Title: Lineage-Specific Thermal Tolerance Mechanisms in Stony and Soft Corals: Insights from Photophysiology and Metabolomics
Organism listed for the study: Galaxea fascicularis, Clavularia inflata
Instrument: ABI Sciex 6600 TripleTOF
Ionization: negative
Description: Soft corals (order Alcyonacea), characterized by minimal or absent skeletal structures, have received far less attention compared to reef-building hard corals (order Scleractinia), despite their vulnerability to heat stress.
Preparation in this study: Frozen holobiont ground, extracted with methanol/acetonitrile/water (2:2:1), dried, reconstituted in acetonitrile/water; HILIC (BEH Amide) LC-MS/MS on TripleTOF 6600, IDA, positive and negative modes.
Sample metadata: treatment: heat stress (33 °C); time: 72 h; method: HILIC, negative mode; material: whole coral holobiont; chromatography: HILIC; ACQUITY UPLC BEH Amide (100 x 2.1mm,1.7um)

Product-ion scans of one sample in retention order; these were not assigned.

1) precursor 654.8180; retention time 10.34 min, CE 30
#Product m/z	RelativeIntensity
569.8697	100
551.8093	49
466.8549	34
466.8725	23

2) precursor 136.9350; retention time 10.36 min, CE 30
#Product m/z	RelativeIntensity
76.9702	100
136.9370	34
93.0341	23
65.9991	21
108.0224	10
66.0102	9
99.9260	7
41.9995	5
92.0257	5
94.9823	4

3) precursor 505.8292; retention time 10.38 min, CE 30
#Product m/z	RelativeIntensity
402.8578	100
384.8731	77
487.8592	76
429.9408	67
386.9195	61
487.9517	59
487.8835	57
487.9055	47
146.9637	47
327.7950	39

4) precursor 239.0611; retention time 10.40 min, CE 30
#Product m/z	RelativeIntensity
223.0265	100
158.9260	19
207.0377	17
74.9907	14
149.0098	10
116.9303	7
154.0146	6
61.9892	6
176.8919	5
206.9909	5

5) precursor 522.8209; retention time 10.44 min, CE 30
#Product m/z	RelativeIntensity
486.8954	100
486.7737	67
403.8519	38
423.8624	31
244.9081	30
242.8563	29
318.8893	27
61.9896	22
245.1069	18
240.2387	18

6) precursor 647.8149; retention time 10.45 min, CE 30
#Product m/z	RelativeIntensity
526.8347	100
629.8214	52
593.8736	48
593.8143	40
611.7969	33
544.8495	19
544.8259	17
611.8455	12
146.9644	9
629.7853	8

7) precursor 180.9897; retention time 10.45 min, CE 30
#Product m/z	RelativeIntensity
61.9890	100
67.0023	78
59.0173	73
101.0054	64
42.0009	41
79.9569	28

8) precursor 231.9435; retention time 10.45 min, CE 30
#Product m/z	RelativeIntensity
61.9888	100
146.9679	4

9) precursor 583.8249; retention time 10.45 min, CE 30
#Product m/z	RelativeIntensity
547.8211	100
547.7968	12

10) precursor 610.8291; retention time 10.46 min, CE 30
#Product m/z	RelativeIntensity
592.8063	100
592.8264	57
449.0802	37
440.8703	25
422.8694	24
146.9580	21

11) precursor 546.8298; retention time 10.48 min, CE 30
#Product m/z	RelativeIntensity
146.9655	100
528.8215	92
510.8019	51
242.8567	44
239.9846	44
443.8466	36
244.1207	36
240.9247	26
241.7825	18
240.9584	18

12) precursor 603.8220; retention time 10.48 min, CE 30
#Product m/z	RelativeIntensity
567.8701	100
466.8657	91
484.8074	69
482.8304	46
119.9465	34
585.7708	25

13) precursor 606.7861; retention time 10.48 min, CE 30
#Product m/z	RelativeIntensity
570.8635	100
531.1572	75
588.7912	62
570.8315	61
552.8542	44
570.7864	22
552.8127	22
570.8870	11

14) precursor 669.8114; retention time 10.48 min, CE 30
#Product m/z	RelativeIntensity
651.8026	100
548.8309	92
548.8457	92
119.9480	43
615.8030	32

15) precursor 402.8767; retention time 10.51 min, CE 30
#Product m/z	RelativeIntensity
384.8837	100
59.0148	92
384.9089	83
317.8947	59
232.9198	44
301.9320	43
61.9890	34
322.8828	32
265.1447	29
146.9648	28

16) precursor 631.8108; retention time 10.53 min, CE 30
#Product m/z	RelativeIntensity
528.8279	100
546.8464	43
146.9632	33
484.8085	30
595.8631	29
613.8695	27
577.9661	27
569.8408	26
547.0467	26
343.9047	20

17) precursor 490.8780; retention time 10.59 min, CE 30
#Product m/z	RelativeIntensity
60.9943	100
387.8945	42
387.9226	40
387.8604	40
235.1000	31
387.9392	28
59.0136	27
428.8623	21
366.8357	20
286.9436	17

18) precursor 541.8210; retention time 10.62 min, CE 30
#Product m/z	RelativeIntensity
422.8481	100
505.8190	59
505.7960	56
422.8749	56
487.8315	45
420.8560	42
421.8585	36
523.8254	29
523.8877	27
469.8564	25

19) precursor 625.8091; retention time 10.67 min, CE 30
#Product m/z	RelativeIntensity
589.8133	100
607.7774	86
522.8209	54
522.7892	53
529.8328	34
146.9639	29
549.8124	28
439.8247	25
608.1785	22
563.8050	21

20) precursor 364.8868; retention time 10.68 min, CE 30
#Product m/z	RelativeIntensity
59.0147	100
61.9898	70
194.9005	64
328.9182	53
265.1454	48
256.9647	37
302.9080	34
248.9702	26
60.9977	23
116.9247	19

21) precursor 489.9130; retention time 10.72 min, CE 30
#Product m/z	RelativeIntensity
386.9292	100
61.9901	30
471.9151	26
386.9113	22
119.9441	13
319.8658	12
146.9652	11
386.8758	10
404.9414	10
127.9728	6

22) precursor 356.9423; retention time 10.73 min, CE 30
#Product m/z	RelativeIntensity
61.9887	100
257.9262	30
59.0142	15
188.9383	11
294.9018	8
280.9032	7
220.9317	3
228.9385	3
146.9640	2

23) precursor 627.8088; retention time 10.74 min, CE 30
#Product m/z	RelativeIntensity
466.8708	100
609.8148	68
524.8240	58
146.9655	39
591.7979	38
524.8687	35
524.8488	33
524.7913	28
481.8280	27
549.8116	22

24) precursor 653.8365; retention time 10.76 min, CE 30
#Product m/z	RelativeIntensity
465.8662	100
146.9678	39
483.8466	32
550.8245	28
550.7902	27
573.8192	17
550.8472	17
447.8887	15
635.9621	12
534.8891	11

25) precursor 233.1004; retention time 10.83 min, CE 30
#Product m/z	RelativeIntensity
214.9130	100
196.9028	85
154.9455	15
83.0500	6
76.9678	6
136.9357	5
81.0343	5
59.0141	4
61.9880	4
145.0293	4

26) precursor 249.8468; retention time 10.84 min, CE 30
#Product m/z	RelativeIntensity
235.1298	100
60.0014	57

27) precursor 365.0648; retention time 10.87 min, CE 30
#Product m/z	RelativeIntensity
265.1450	100
194.9038	64
180.8821	49
61.9899	48
59.0163	40
302.8663	40
248.9866	36
100.9356	32
116.9316	15
146.9657	11

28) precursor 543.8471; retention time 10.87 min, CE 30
#Product m/z	RelativeIntensity
507.8302	100
422.8567	86
525.8260	76
440.8039	70
481.8004	49
146.9661	44
489.8422	25
119.9486	24
61.9889	15
146.9776	13

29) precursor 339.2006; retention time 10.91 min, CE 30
#Product m/z	RelativeIntensity
339.2004	100
61.9890	30
276.8761	10
59.0138	8
183.0135	8
219.0710	6
320.8381	3
320.8979	3
255.2267	3
320.8896	3

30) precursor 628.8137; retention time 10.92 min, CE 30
#Product m/z	RelativeIntensity
592.7980	100
592.8608	90
525.8519	81
525.8342	77
440.8805	69
497.8007	64
146.9637	59
481.8297	54
422.8635	34
507.8239	28
